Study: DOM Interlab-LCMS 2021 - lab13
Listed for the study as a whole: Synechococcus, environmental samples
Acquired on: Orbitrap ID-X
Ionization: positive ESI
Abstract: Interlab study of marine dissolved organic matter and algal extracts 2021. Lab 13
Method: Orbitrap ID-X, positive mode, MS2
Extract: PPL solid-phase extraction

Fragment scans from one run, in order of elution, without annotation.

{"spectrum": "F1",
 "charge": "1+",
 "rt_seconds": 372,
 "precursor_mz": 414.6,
 "data": [[259.4, 26], [301.4, 34], [305.4, 24], [319.4, 17], [319.4, 46], [333.5, 47], [337.5, 29], [347.5, 41], [351.5, 48], [361.5, 55], [365.5, 44], [379.5, 31], [379.5, 100], [379.6, 28], [397.5, 77], [414.6, 43], [414.6, 31], [414.7, 23]]}

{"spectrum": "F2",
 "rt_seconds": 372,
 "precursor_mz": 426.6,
 "data": [[331.4, 40], [345.5, 39], [349.5, 30], [359.5, 36], [363.5, 46], [373.5, 39], [373.5, 26], [377.5, 13], [377.5, 41], [391.5, 100], [391.6, 45], [408.6, 30], [409.5, 28], [409.6, 93], [426.6, 27], [426.6, 65], [426.6, 29], [426.7, 33]]}

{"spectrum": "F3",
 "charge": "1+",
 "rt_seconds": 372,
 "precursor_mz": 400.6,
 "data": [[86.2, 33], [176.3, 51], [261.4, 24], [275.4, 29], [289.4, 39], [307.4, 40], [321.5, 48], [335.4, 14], [335.4, 41], [339.5, 46], [349.5, 52], [353.4, 20], [353.5, 30], [367.5, 34], [367.5, 100], [368.5, 29], [385.5, 29], [385.5, 45]]}

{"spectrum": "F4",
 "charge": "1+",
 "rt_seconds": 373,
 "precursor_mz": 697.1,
 "data": [[87.1, 17], [89.1, 100], [90.2, 4], [130.2, 4], [131.2, 5], [133.2, 84], [134.2, 5], [146.3, 4], [173.5, 8], [175.3, 5], [177.3, 28], [178.3, 5], [221.4, 6], [259.5, 4], [283.5, 4], [680.1, 38], [681.1, 21], [697.1, 27]]}

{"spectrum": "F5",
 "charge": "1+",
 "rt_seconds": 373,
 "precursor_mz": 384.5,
 "data": [[243.3, 27], [261.4, 28], [275.4, 26], [289.4, 49], [303.4, 44], [307.4, 37], [317.4, 28], [321.5, 50], [331.4, 36], [335.4, 45], [349.5, 100], [349.5, 33], [352.5, 26], [367.5, 94], [384.5, 55], [384.6, 32]]}

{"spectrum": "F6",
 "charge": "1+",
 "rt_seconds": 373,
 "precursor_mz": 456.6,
 "data": [[315.4, 16], [343.5, 18], [357.5, 13], [361.5, 20], [375.5, 28], [389.5, 20], [393.5, 26], [403.5, 34], [403.6, 13], [407.5, 10], [407.5, 21], [421.5, 16], [421.6, 61], [421.6, 21], [439.6, 14], [439.6, 37], [456.6, 100], [456.7, 7]]}

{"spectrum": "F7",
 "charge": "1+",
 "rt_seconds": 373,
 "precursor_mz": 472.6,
 "data": [[331.4, 29], [359.5, 40], [373.5, 29], [377.5, 39], [391.5, 44], [405.5, 51], [405.6, 26], [409.6, 35], [419.5, 60], [419.6, 57], [423.5, 35], [437.6, 100], [437.6, 69], [438.6, 34], [455.6, 60], [455.6, 29], [472.7, 20], [472.7, 42]]}

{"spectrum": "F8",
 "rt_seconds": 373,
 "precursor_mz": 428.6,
 "data": [[315.4, 32], [319.4, 12], [333.5, 33], [347.5, 32], [347.5, 40], [361.5, 31], [365.5, 34], [365.5, 27], [375.5, 62], [379.5, 28], [379.5, 31], [393.5, 61], [393.5, 100], [411.5, 49], [411.6, 67], [428.6, 30], [428.6, 29]]}

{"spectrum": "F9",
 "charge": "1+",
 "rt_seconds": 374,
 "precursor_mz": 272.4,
 "data": [[109.2, 12], [111.2, 100], [121.2, 11], [123.2, 9], [127.2, 6], [139.2, 16], [149.2, 6], [167.3, 75], [184.2, 16], [191.3, 8], [209.3, 19], [219.3, 8], [237.3, 14], [255.4, 42], [272.4, 6], [272.4, 13], [272.5, 29]]}

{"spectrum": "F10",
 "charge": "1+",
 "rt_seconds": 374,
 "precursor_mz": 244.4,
 "data": [[81.2, 5], [124.2, 24], [141.2, 3], [152.2, 7], [156.3, 15], [184.3, 68], [212.3, 100], [244.4, 7], [244.4, 6]]}

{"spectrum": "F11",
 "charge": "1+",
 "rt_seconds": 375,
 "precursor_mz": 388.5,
 "data": [[149.2, 87], [149.2, 43], [173.5, 37], [235.3, 36], [263.4, 38], [277.4, 38], [295.4, 53], [309.4, 40], [313.4, 35], [323.4, 67], [327.4, 34], [327.5, 47], [337.5, 59], [341.5, 47], [355.5, 37], [355.5, 100], [359.5, 35]]}

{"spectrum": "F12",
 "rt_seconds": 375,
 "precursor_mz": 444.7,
 "data": [[303.4, 24], [331.4, 27], [335.4, 19], [349.5, 36], [359.5, 24], [363.5, 37], [377.5, 37], [381.5, 29], [391.5, 50], [391.6, 23], [395.5, 35], [409.5, 18], [409.6, 100], [409.6, 32], [410.6, 26], [427.6, 42], [444.7, 46], [444.8, 16]]}

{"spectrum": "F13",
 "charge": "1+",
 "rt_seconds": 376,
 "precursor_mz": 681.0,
 "data": [[87.1, 13], [89.1, 18], [103.1, 100], [111.5, 7], [133.2, 13], [147.2, 11], [173.5, 66], [191.3, 8], [193.3, 8], [207.3, 9], [217.3, 7], [235.4, 7], [253.0, 6], [556.8, 6], [663.9, 9], [664.0, 11], [680.9, 18], [681.0, 23]]}

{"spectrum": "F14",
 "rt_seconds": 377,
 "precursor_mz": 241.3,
 "data": [[55.1, 16], [93.2, 23], [107.2, 19], [121.2, 41], [123.2, 29], [135.2, 35], [139.2, 18], [149.2, 21], [163.2, 55], [167.2, 25], [173.5, 20], [181.3, 100], [191.3, 19], [205.3, 17], [205.4, 57], [209.3, 34], [223.3, 22], [241.4, 56]]}

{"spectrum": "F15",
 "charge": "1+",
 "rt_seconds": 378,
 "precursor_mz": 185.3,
 "data": [[55.1, 6], [55.1, 8], [67.1, 6], [71.1, 4], [79.1, 25], [81.2, 20], [91.1, 11], [93.2, 27], [97.2, 6], [105.2, 14], [107.2, 53], [109.2, 17], [121.2, 27], [125.2, 27], [131.2, 24], [149.2, 100], [167.3, 48]]}

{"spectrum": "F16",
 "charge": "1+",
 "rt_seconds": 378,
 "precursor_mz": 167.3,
 "data": [[55.1, 10], [55.1, 8], [67.1, 7], [71.1, 5], [79.1, 53], [81.2, 30], [85.0, 8], [91.1, 18], [93.2, 38], [97.2, 5], [105.2, 22], [107.2, 81], [109.2, 40], [121.2, 30], [125.2, 17], [131.2, 35], [149.2, 100], [167.3, 42]]}

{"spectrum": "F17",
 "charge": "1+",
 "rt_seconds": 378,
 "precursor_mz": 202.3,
 "data": [[79.1, 11], [81.2, 8], [91.1, 5], [93.2, 13], [105.2, 9], [107.2, 35], [109.2, 9], [121.2, 17], [125.2, 16], [131.2, 15], [149.2, 88], [167.3, 100], [185.3, 26]]}

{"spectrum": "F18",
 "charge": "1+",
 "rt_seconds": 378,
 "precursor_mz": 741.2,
 "data": [[87.1, 19], [89.1, 100], [90.2, 5], [131.2, 5], [133.2, 81], [134.2, 7], [173.5, 32], [175.3, 8], [177.3, 28], [221.4, 7], [302.4, 3], [309.5, 5], [353.6, 4], [706.9, 4], [724.2, 34], [724.2, 4], [725.2, 23], [741.2, 34]]}

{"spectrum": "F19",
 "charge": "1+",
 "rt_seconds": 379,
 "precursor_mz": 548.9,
 "data": [[87.1, 5], [89.1, 33], [117.2, 100], [118.2, 6], [133.2, 30], [161.2, 11], [177.3, 9], [481.6, 6], [495.6, 6], [495.7, 5], [500.7, 7], [513.7, 6], [531.7, 8], [531.8, 19], [532.8, 9], [548.8, 10], [548.8, 17], [548.9, 20]]}

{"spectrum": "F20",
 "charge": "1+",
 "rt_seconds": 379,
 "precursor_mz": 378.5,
 "data": [[157.2, 2], [158.2, 55], [159.2, 3], [173.5, 2], [205.3, 5], [220.3, 9], [330.4, 7], [331.4, 3], [346.5, 6], [347.5, 2], [348.4, 6], [360.5, 7], [361.5, 3], [363.5, 3], [378.5, 100], [378.6, 7], [378.6, 11], [378.6, 6]]}

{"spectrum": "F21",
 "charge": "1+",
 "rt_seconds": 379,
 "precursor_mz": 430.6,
 "data": [[289.4, 26], [303.4, 22], [317.4, 34], [321.5, 21], [335.4, 38], [349.5, 41], [353.5, 24], [363.5, 36], [367.5, 35], [377.5, 40], [377.5, 31], [381.5, 42], [395.5, 100], [395.6, 41], [413.6, 53], [430.6, 33], [430.7, 27]]}

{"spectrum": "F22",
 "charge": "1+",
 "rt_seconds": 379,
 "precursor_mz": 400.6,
 "data": [[101.2, 36], [259.4, 32], [287.4, 29], [305.4, 46], [319.4, 33], [333.4, 45], [337.5, 50], [347.5, 32], [347.5, 45], [351.5, 43], [365.5, 100], [365.5, 66], [383.5, 63], [383.5, 31], [400.6, 38], [400.6, 57]]}

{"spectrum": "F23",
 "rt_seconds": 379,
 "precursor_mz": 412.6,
 "data": [[289.4, 12], [317.4, 15], [331.4, 12], [335.4, 14], [345.4, 12], [349.5, 14], [359.5, 18], [363.5, 14], [377.5, 35], [377.5, 33], [394.5, 14], [395.5, 34], [395.6, 25], [412.6, 28], [412.6, 14], [412.6, 100]]}

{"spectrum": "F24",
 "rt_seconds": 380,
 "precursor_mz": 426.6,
 "data": [[103.1, 100], [131.2, 19], [163.2, 72], [285.4, 24], [303.4, 19], [331.4, 33], [345.5, 32], [349.5, 20], [359.5, 23], [363.5, 32], [373.5, 31], [377.5, 28], [391.5, 84], [391.6, 32], [408.6, 22], [409.6, 67], [426.6, 46], [426.6, 39]]}

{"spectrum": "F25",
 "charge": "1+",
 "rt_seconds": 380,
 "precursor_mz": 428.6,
 "data": [[285.4, 10], [289.4, 25], [317.4, 27], [317.5, 24], [335.4, 42], [349.5, 37], [353.5, 23], [363.5, 38], [363.5, 22], [367.5, 36], [377.5, 42], [377.5, 43], [381.5, 36], [395.5, 100], [395.6, 49], [413.6, 44], [413.6, 24]]}

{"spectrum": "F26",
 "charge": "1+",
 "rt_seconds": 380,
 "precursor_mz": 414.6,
 "data": [[273.4, 28], [287.4, 21], [301.4, 30], [319.4, 12], [319.4, 42], [333.5, 45], [337.5, 27], [347.5, 36], [351.5, 42], [361.5, 43], [365.5, 36], [379.5, 100], [379.6, 29], [397.5, 21], [397.5, 68], [414.6, 26], [414.6, 78], [414.7, 11]]}

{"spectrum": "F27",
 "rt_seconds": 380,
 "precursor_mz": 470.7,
 "data": [[343.5, 25], [357.5, 33], [371.5, 25], [375.5, 24], [375.5, 37], [389.5, 35], [403.5, 31], [407.5, 24], [417.6, 54], [421.5, 26], [421.6, 30], [435.6, 52], [435.6, 100], [436.6, 24], [453.6, 29], [453.6, 50], [470.7, 45], [470.7, 16]]}

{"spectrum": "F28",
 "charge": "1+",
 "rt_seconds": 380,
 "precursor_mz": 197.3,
 "data": [[55.1, 19], [91.1, 25], [93.2, 26], [95.1, 18], [101.1, 9], [105.2, 23], [107.2, 46], [109.2, 17], [119.2, 32], [133.2, 56], [135.3, 38], [137.2, 20], [137.2, 32], [151.3, 19], [161.3, 32], [165.2, 21], [179.3, 100], [197.3, 83]]}

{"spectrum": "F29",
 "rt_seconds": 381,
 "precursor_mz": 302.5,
 "data": [[173.5, 1], [214.4, 9], [229.4, 19], [230.4, 1], [259.3, 1], [286.3, 2], [287.3, 21], [288.3, 4], [302.4, 79], [302.5, 1], [302.5, 100]]}

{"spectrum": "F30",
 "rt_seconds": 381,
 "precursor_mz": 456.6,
 "data": [[315.4, 27], [343.5, 35], [361.5, 42], [371.5, 25], [375.5, 44], [389.5, 13], [389.5, 38], [393.5, 30], [403.5, 43], [403.6, 23], [407.5, 41], [421.5, 20], [421.6, 100], [421.6, 36], [439.6, 69], [440.6, 22], [456.6, 43], [456.7, 21]]}

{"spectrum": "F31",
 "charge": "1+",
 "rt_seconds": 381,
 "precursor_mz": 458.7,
 "data": [[319.4, 27], [337.5, 23], [347.5, 34], [347.5, 24], [365.5, 50], [379.5, 34], [383.5, 24], [393.5, 52], [397.5, 33], [407.5, 51], [407.6, 44], [411.5, 38], [425.6, 100], [425.6, 45], [426.6, 25], [443.6, 40]]}

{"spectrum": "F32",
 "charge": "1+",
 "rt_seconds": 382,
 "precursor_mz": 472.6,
 "data": [[331.4, 27], [359.5, 31], [359.5, 27], [377.5, 41], [387.5, 26], [391.5, 52], [391.6, 26], [405.5, 50], [409.6, 45], [419.5, 43], [419.6, 52], [423.5, 40], [437.6, 100], [437.6, 72], [455.6, 52], [455.6, 31], [472.7, 23], [472.7, 15]]}

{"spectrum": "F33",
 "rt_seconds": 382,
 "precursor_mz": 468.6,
 "data": [[327.4, 34], [373.5, 46], [387.5, 45], [391.5, 32], [401.5, 44], [405.6, 56], [415.6, 54], [415.6, 36], [419.6, 58], [433.6, 98], [433.6, 68], [434.6, 34], [451.6, 100], [451.6, 48], [452.6, 44], [468.7, 81], [468.7, 65], [468.7, 58]]}

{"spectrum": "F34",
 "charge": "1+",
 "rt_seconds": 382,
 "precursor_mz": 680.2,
 "data": [[114.2, 9], [173.5, 7], [209.4, 11], [226.4, 2], [228.4, 6], [322.6, 10], [323.6, 2], [339.6, 4], [341.6, 4], [435.8, 8], [436.8, 2], [452.8, 3], [549.0, 10], [550.0, 3], [567.0, 4], [662.2, 31], [663.2, 16], [680.2, 100]]}

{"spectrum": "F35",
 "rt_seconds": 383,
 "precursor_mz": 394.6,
 "data": [[215.3, 5], [313.5, 5], [331.5, 6], [345.5, 7], [359.5, 6], [359.5, 14], [362.5, 6], [363.5, 6], [376.5, 6], [377.5, 8], [377.5, 12], [378.5, 5], [394.5, 13], [394.6, 20], [394.6, 100], [394.6, 12]]}

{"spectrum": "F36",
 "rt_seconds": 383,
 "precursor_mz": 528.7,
 "data": [[401.5, 26], [415.6, 25], [433.6, 33], [443.6, 34], [447.6, 30], [461.6, 38], [465.6, 31], [475.6, 45], [475.7, 46], [476.6, 32], [479.6, 37], [493.6, 33], [493.7, 100], [493.7, 36], [494.7, 47], [511.7, 39], [512.7, 29], [528.8, 36]]}

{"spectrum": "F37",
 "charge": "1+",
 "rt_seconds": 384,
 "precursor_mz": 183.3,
 "data": [[55.1, 14], [67.1, 55], [81.2, 44], [91.1, 63], [93.2, 48], [95.1, 22], [95.2, 78], [109.2, 61], [109.2, 56], [114.1, 43], [119.2, 100], [123.2, 62], [123.2, 25], [137.2, 77], [147.2, 20], [165.3, 22], [183.2, 37], [183.3, 24]]}

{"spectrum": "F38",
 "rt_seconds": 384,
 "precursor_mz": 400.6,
 "data": [[89.1, 8], [117.2, 100], [161.2, 11], [305.4, 9], [319.4, 8], [333.4, 7], [337.5, 11], [341.4, 12], [347.5, 8], [351.5, 8], [365.5, 19], [365.5, 13], [383.5, 15], [400.6, 7], [400.6, 11], [400.6, 13]]}

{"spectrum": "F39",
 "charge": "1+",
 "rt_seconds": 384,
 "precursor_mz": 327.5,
 "data": [[95.2, 12], [97.1, 17], [107.2, 12], [111.1, 23], [113.2, 15], [123.2, 12], [131.2, 15], [141.2, 34], [145.2, 17], [171.2, 13], [173.2, 16], [201.4, 13], [235.4, 13], [241.4, 16], [249.4, 16], [277.4, 18], [309.5, 30], [327.5, 100]]}

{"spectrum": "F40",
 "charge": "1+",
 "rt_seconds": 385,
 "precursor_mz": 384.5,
 "data": [[243.3, 33], [247.3, 30], [271.4, 31], [289.4, 44], [303.4, 42], [307.4, 53], [317.4, 34], [321.5, 50], [331.4, 40], [335.4, 43], [349.5, 100], [349.5, 45], [367.5, 97], [367.5, 30], [384.5, 59], [384.6, 39], [384.7, 100]]}

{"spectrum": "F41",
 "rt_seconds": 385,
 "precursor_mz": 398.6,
 "data": [[285.4, 29], [303.4, 39], [317.5, 43], [321.5, 29], [331.4, 14], [331.4, 32], [335.5, 40], [345.5, 44], [349.5, 36], [363.5, 34], [363.5, 100], [366.5, 31], [381.5, 38], [381.5, 82], [398.5, 37], [398.6, 50], [398.6, 52], [398.7, 14]]}

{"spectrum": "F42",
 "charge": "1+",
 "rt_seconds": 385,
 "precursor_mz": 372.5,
 "data": [[231.3, 30], [259.4, 22], [277.4, 35], [291.4, 34], [295.4, 29], [298.5, 35], [305.4, 31], [309.4, 35], [319.4, 29], [323.4, 30], [337.5, 74], [337.5, 24], [355.5, 57], [372.6, 100], [372.6, 35], [372.6, 25]]}

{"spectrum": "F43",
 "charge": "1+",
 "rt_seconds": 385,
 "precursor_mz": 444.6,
 "data": [[303.4, 24], [317.4, 22], [331.4, 33], [345.5, 22], [349.5, 40], [359.5, 22], [363.5, 40], [377.5, 47], [381.5, 34], [391.5, 55], [391.6, 22], [395.5, 37], [409.5, 22], [409.6, 100], [409.6, 28], [427.6, 55], [444.7, 31], [444.7, 13]]}

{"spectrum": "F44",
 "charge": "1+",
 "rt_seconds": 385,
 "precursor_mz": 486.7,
 "data": [[173.5, 27], [345.5, 28], [373.5, 39], [387.5, 30], [391.5, 42], [405.6, 39], [419.5, 43], [423.6, 34], [433.6, 55], [433.6, 39], [437.6, 41], [451.6, 35], [451.6, 100], [451.6, 48], [452.6, 37], [469.6, 44], [469.7, 18], [486.7, 22]]}

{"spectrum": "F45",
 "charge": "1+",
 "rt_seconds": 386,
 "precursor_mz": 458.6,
 "data": [[345.5, 34], [363.5, 37], [363.5, 35], [373.5, 34], [377.5, 35], [377.5, 40], [391.5, 34], [391.5, 47], [395.5, 41], [405.6, 68], [409.5, 37], [409.6, 33], [423.5, 76], [423.6, 100], [441.6, 44], [441.6, 40], [458.7, 15], [458.7, 16]]}

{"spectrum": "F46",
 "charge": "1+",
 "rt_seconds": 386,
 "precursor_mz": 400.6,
 "data": [[117.2, 100], [161.2, 13], [305.4, 7], [305.4, 5], [319.4, 5], [323.4, 6], [337.5, 8], [341.4, 7], [347.5, 6], [351.5, 6], [365.5, 13], [365.5, 12], [383.5, 12], [383.5, 6], [400.6, 10], [400.6, 18]]}

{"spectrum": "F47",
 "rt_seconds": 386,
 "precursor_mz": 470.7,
 "data": [[357.5, 38], [375.5, 36], [389.5, 33], [389.5, 51], [403.5, 51], [407.6, 30], [417.6, 61], [421.5, 28], [421.6, 37], [435.6, 46], [435.6, 100], [435.6, 29], [436.6, 38], [453.6, 37], [453.6, 71], [454.6, 31], [470.7, 36], [470.7, 21]]}

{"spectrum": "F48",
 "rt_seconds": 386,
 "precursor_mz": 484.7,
 "data": [[371.5, 32], [371.5, 30], [389.5, 47], [403.5, 41], [403.6, 40], [417.5, 37], [421.6, 38], [431.6, 51], [431.6, 79], [435.6, 49], [449.6, 100], [449.6, 95], [450.6, 38], [450.6, 30], [467.6, 62], [467.7, 47], [484.7, 40], [484.7, 71]]}

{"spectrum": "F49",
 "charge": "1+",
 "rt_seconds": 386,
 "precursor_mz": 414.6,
 "data": [[273.4, 29], [287.4, 21], [301.4, 34], [305.4, 24], [319.4, 11], [319.4, 46], [333.5, 42], [337.5, 25], [347.5, 40], [351.5, 44], [361.5, 41], [365.5, 41], [379.5, 100], [379.6, 32], [397.5, 68], [414.6, 34], [414.6, 71], [414.7, 15]]}

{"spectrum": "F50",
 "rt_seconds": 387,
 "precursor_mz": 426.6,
 "data": [[285.4, 16], [313.4, 20], [331.4, 28], [345.5, 26], [349.5, 25], [359.5, 25], [363.5, 36], [373.5, 32], [377.5, 29], [391.5, 65], [391.6, 28], [408.6, 17], [409.6, 58], [410.6, 16], [426.6, 40], [426.6, 100]]}

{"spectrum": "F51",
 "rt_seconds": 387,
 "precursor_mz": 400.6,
 "data": [[117.2, 100], [161.2, 12], [287.4, 8], [305.4, 10], [319.4, 10], [333.4, 10], [337.5, 15], [347.5, 8], [347.5, 11], [351.5, 10], [365.5, 21], [365.5, 20], [383.5, 18], [383.5, 11], [400.6, 11], [400.6, 48]]}

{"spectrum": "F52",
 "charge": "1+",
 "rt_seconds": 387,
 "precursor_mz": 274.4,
 "data": [[101.2, 39], [109.2, 13], [111.2, 39], [111.2, 46], [113.2, 60], [147.3, 16], [151.3, 22], [169.3, 8], [175.3, 29], [193.3, 79], [203.3, 16], [211.3, 42], [221.3, 55], [239.4, 100], [257.4, 34], [274.4, 12]]}

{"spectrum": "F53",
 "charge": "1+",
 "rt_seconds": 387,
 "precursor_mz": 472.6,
 "data": [[331.4, 32], [359.5, 47], [377.5, 42], [387.5, 29], [391.5, 50], [405.5, 48], [405.6, 34], [409.6, 35], [419.5, 51], [419.6, 58], [423.5, 49], [423.6, 29], [437.6, 100], [437.6, 75], [455.6, 52], [455.6, 32], [472.7, 28]]}

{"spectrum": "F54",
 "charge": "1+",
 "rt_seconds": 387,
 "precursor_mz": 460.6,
 "data": [[305.4, 26], [319.4, 24], [347.5, 39], [365.5, 53], [375.5, 30], [379.5, 48], [393.5, 53], [393.5, 29], [397.5, 36], [407.5, 57], [407.6, 47], [411.5, 46], [425.6, 100], [425.6, 65], [443.6, 37], [460.7, 28], [460.7, 46], [460.7, 47]]}

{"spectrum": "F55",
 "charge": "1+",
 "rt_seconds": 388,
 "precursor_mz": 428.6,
 "data": [[287.4, 25], [315.4, 29], [333.5, 37], [347.5, 41], [361.5, 45], [365.5, 27], [365.5, 35], [375.5, 53], [379.5, 29], [379.5, 32], [393.5, 51], [393.5, 100], [411.5, 37], [411.6, 66], [428.6, 25], [428.6, 26], [428.7, 22]]}

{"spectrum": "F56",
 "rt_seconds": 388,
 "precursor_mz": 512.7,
 "data": [[173.5, 47], [399.5, 51], [417.6, 35], [431.6, 37], [431.6, 48], [445.6, 42], [459.6, 62], [459.7, 44], [463.6, 42], [463.6, 37], [477.6, 75], [477.6, 100], [477.7, 45], [478.7, 59], [495.6, 40], [495.7, 65], [496.7, 36], [512.7, 49]]}

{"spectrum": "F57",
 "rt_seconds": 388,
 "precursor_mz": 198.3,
 "data": [[96.2, 4], [124.2, 100], [138.2, 22], [166.3, 10], [198.3, 34]]}

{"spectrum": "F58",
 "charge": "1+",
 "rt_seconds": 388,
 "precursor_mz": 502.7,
 "data": [[375.5, 24], [389.5, 47], [403.5, 38], [407.5, 42], [417.5, 34], [421.6, 37], [435.6, 72], [435.6, 31], [439.6, 30], [449.6, 58], [449.6, 65], [450.6, 25], [453.6, 44], [467.6, 100], [467.7, 66], [468.6, 43], [485.6, 29], [502.7, 51]]}

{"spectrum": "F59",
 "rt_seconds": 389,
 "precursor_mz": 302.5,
 "data": [[111.2, 7], [161.3, 4], [175.2, 10], [189.3, 10], [193.3, 14], [207.3, 12], [214.4, 7], [217.3, 5], [225.3, 6], [229.4, 16], [235.3, 46], [236.3, 6], [253.4, 27], [254.4, 3], [267.4, 3], [287.3, 2], [302.4, 8], [302.5, 100]]}

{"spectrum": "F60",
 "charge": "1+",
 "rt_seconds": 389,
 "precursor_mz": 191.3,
 "data": [[85.1, 13], [91.1, 10], [93.2, 8], [105.2, 33], [106.1, 8], [107.2, 9], [119.2, 28], [131.2, 15], [133.2, 100], [135.2, 56], [145.2, 14], [147.3, 70], [149.3, 20], [173.3, 7], [173.3, 26], [191.3, 21], [191.3, 56]]}
